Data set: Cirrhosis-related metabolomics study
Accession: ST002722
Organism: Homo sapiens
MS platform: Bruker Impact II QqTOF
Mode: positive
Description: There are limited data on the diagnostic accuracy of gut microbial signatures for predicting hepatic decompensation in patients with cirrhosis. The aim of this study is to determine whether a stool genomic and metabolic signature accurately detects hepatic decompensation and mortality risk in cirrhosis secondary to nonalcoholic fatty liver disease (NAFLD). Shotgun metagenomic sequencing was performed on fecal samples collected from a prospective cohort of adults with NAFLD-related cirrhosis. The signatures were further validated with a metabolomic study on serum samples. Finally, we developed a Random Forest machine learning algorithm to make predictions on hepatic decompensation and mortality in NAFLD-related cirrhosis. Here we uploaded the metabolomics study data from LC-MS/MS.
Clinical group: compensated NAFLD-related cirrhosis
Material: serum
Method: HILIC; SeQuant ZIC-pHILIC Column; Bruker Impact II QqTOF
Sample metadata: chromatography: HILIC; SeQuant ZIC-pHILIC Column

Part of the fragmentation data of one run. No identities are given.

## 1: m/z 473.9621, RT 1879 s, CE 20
abundant [> 30 %]: 464.9612 473.9565

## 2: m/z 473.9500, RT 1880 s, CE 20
abundant [> 30 %]: 464.9530

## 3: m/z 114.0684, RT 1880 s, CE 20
abundant [> 30 %]: 70.0654 114.0662

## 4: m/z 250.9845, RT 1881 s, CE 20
abundant [> 30 %]: 196.9630 223.9746 241.9857 250.9877

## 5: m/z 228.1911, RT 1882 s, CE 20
abundant [> 30 %]: 81.0697 83.0854 95.0849

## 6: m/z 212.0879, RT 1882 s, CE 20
abundant [> 30 %]: 212.0928

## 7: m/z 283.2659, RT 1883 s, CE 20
abundant [> 30 %]: 73.0273 251.1964

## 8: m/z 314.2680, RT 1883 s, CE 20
abundant [> 30 %]: 91.0538
less abundant [5–30 %]: 149.0215

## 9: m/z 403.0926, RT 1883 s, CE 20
abundant [> 30 %]: 385.0823 403.0928

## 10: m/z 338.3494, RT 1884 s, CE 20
abundant [> 30 %]: 90.0550

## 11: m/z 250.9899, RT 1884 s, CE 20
abundant [> 30 %]: 196.9631 223.9744 241.9859 250.9878

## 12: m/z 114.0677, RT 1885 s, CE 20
abundant [> 30 %]: 70.0649 114.0652
